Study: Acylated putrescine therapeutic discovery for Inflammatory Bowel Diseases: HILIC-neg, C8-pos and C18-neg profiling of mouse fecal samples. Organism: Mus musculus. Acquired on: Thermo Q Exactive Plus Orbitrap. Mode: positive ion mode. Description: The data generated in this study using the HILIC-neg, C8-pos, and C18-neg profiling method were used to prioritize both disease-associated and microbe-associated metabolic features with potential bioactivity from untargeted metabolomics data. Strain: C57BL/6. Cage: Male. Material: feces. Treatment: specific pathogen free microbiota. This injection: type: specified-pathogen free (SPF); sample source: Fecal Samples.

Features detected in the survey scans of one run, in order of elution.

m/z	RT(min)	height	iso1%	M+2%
662.732	7.74	8.9e5	58	-
1028.756	7.74	7.0e5	-	-
592.493	7.74	4.6e5	-	-
799.582	7.75	1.7e6	18	-
592.938	7.75	1.4e6	-	-
604.697	7.75	8.4e5	-	-
430.380	7.75	1.7e6	33	-
785.241	7.75	1.6e6	-	-
603.944	7.75	1.3e6	-	-
673.486	7.75	5.0e5	-	-
593.189	7.75	1.9e6	46	-
444.441	7.76	1.4e6	-	-
812.565	7.76	1.2e6	48	-
1029.257	7.76	8.9e5	-	-
877.297	7.76	3.8e5	133	-
651.977	7.76	1.0e6	-	-
427.414	7.76	8.1e5	27	-
523.646	7.76	7.5e5	-	-
593.941	7.76	3.8e5	-	-
581.932	7.77	1.6e6	-	-
523.395	7.77	6.3e5	-	-
769.897	7.77	2.1e6	120	-
449.396	7.78	1.6e6	36	-
593.440	7.78	1.4e6	-	-
651.726	7.78	1.1e6	49	-
863.290	7.78	5.7e5	-	-
582.183	7.78	1.8e6	41	-
784.573	7.78	1.7e6	53	-
692.851	7.78	1.3e6	-	-
589.447	7.78	1.0e6	39	-
1006.743	7.78	8.3e5	107	-
862.621	7.78	5.7e5	-	-
678.510	7.78	5.3e5	-	-
445.444	7.78	3.5e5	-	-
630.465	7.78	3.5e5	-	-
524.147	7.78	3.5e5	-	-
662.983	7.79	6.4e5	-	-
523.897	7.79	5.5e5	-	-
641.221	7.79	5.8e5	-	-
582.434	7.79	1.1e6	-	-
640.719	7.80	1.4e6	-	-
878.620	7.80	6.0e5	51	-
862.956	7.81	5.7e5	-	-
740.546	7.81	1.9e6	-	-
771.235	7.81	4.1e5	-	-
582.935	7.81	4.0e5	-	-
848.950	7.81	3.7e5	-	-
570.925	7.82	1.5e6	76	-
833.606	7.82	1.2e6	-	-
640.468	7.82	9.1e5	33	-
475.378	7.82	3.6e5	-	-
571.176	7.82	1.7e6	-	-
847.947	7.82	7.0e5	128	-
443.410	7.83	1.9e6	-	-
629.713	7.83	1.6e6	40	-
560.170	7.83	1.6e6	44	-
756.225	7.83	1.1e6	-	-
640.970	7.83	1.1e6	-	-
629.462	7.83	1.1e6	-	-
833.271	7.83	8.6e5	64	-
581.454	7.83	7.5e5	36	-
409.383	7.83	2.1e6	33	-
985.232	7.83	1.8e6	62	-
430.404	7.83	1.1e6	37	-
833.940	7.83	1.0e6	-	-
571.678	7.83	6.2e5	-	-
425.399	7.83	4.2e5	-	-
474.452	7.83	3.7e5	-	-
559.919	7.84	1.3e6	81	-
522.597	7.84	1.3e6	46	-
848.615	7.84	6.8e5	-	-
699.507	7.84	4.8e5	-	-
663.835	7.84	7.3e5	-	-
741.884	7.84	4.9e5	-	-
718.582	7.85	2.1e6	47	14
629.964	7.85	1.1e6	-	-
818.596	7.85	1.1e6	-	-
984.730	7.85	1.6e6	-	-
549.163	7.85	1.3e6	-	-
427.393	7.86	5.9e5	35	-
1079.791	7.86	4.7e5	135	-
426.411	7.86	3.9e5	-	-
357.279	7.86	3.7e5	-	-
548.912	7.86	1.1e6	87	-
625.501	7.87	5.9e5	50	-
650.535	7.87	1.3e6	44	-
619.208	7.87	7.5e5	-	-
458.420	7.87	7.2e5	31	-
549.665	7.87	5.5e5	-	-
818.930	7.88	1.4e6	81	-
618.456	7.88	1.4e6	105	-
688.249	7.88	6.4e5	46	-
727.209	7.88	5.5e5	-	-
699.256	7.88	3.9e5	-	-
804.255	7.88	1.8e6	-	-
538.156	7.88	1.0e6	-	-
706.598	7.88	9.6e5	-	-
537.906	7.88	8.4e5	-	-
562.480	7.88	6.1e5	-	-
617.514	7.88	4.3e5	52	-
738.505	7.88	4.1e5	-	-
607.700	7.89	2.0e6	39	-
554.515	7.89	9.7e5	40	-
540.499	7.89	8.0e5	30	-
722.591	7.89	6.8e5	-	-
427.378	7.89	6.6e5	35	-
522.488	7.89	6.3e5	48	-
299.258	7.89	5.5e5	-	-
465.324	7.89	4.9e5	-	-
618.706	7.89	1.7e6	-	-
607.449	7.89	1.5e6	87	-
803.920	7.89	1.5e6	62	-
712.199	7.89	1.4e6	-	-
804.589	7.89	1.4e6	-	-
677.242	7.89	1.0e6	-	-
741.548	7.89	8.5e5	-	-
471.342	7.89	7.3e5	35	-
620.546	7.89	5.5e5	43	-
687.998	7.89	4.1e5	135	-
652.552	7.89	4.0e5	-	-
538.407	7.90	7.5e5	-	-
734.630	7.90	6.2e5	49	-
707.601	7.90	4.9e5	-	-
619.458	7.90	4.5e5	-	-
533.313	7.90	4.4e5	-	-
881.969	7.90	4.2e5	-	-
523.472	7.90	3.6e5	-	-
1058.279	7.90	7.1e5	86	-
626.555	7.90	6.1e5	-	-
700.491	7.90	6.1e5	-	-
559.471	7.90	5.5e5	-	-
596.526	7.90	4.6e5	46	-
721.586	7.91	1.6e6	-	-
658.483	7.91	3.7e5	-	-
596.442	7.91	1.7e6	102	-
446.371	7.91	1.0e6	17	-
665.986	7.91	9.9e5	85	-
699.592	7.91	5.5e5	55	-
676.170	7.91	5.3e5	70	-
655.982	7.91	4.7e5	-	-
656.822	7.91	3.7e5	114	-
666.236	7.92	1.5e6	-	-
697.858	7.92	8.8e5	-	-
597.195	7.92	8.1e5	-	-
676.992	7.92	6.3e5	35	-
1057.778	7.92	6.0e5	-	-
426.382	7.92	4.9e5	-	-
734.541	7.92	4.8e5	-	-
677.744	7.92	4.7e5	-	-
720.530	7.92	4.3e5	78	-
279.232	7.92	4.2e5	-	-
482.386	7.92	4.0e5	-	-
805.257	7.92	3.9e5	-	-
679.491	7.92	3.6e5	-	-
577.502	7.92	1.7e6	-	-
1036.768	7.92	5.7e5	-	-
452.362	7.93	1.5e6	-	-
552.499	7.93	1.5e6	36	-
664.491	7.93	1.3e6	37	-
425.378	7.93	1.2e6	-	-
395.367	7.93	1.2e6	31	-
602.512	7.93	1.2e6	44	-
481.382	7.93	1.1e6	-	-
574.481	7.93	1.0e6	46	-
698.556	7.93	9.6e5	44	-
534.488	7.93	8.9e5	37	-
469.344	7.93	8.2e5	32	-
437.376	7.93	6.9e5	44	-
666.738	7.93	6.7e5	-	-
447.360	7.93	6.0e5	44	-
488.434	7.93	5.4e5	-	-
882.304	7.93	5.1e5	83	-
526.520	7.93	4.7e5	34	-
603.443	7.93	4.4e5	-	-
495.398	7.93	3.8e5	-	-
789.914	7.93	1.8e6	-	-
853.287	7.93	8.6e5	-	-
867.294	7.93	5.2e5	157	-
633.969	7.93	4.5e5	-	-
896.979	7.93	4.1e5	-	-
691.515	7.93	4.0e5	-	-
497.377	7.93	3.9e5	-	-
705.855	7.93	3.7e5	86	-
585.687	7.94	2.0e6	49	-
712.535	7.94	5.3e5	-	-
581.680	7.94	3.5e5	-	-
628.551	7.94	8.5e5	46	-
446.436	7.94	4.3e5	-	-
585.937	7.95	1.5e6	-	-
655.230	7.95	1.2e6	59	-
775.907	7.95	5.0e5	-	-
714.017	7.95	4.5e5	-	-
527.150	7.95	8.2e5	34	-
1035.764	7.95	8.0e5	99	-
442.405	7.95	5.1e5	-	-
415.394	7.95	4.4e5	-	-
484.436	7.95	3.6e5	-	-
644.223	7.96	1.7e6	50	-
475.376	7.96	1.5e6	32	-
1013.751	7.96	1.5e6	113	-
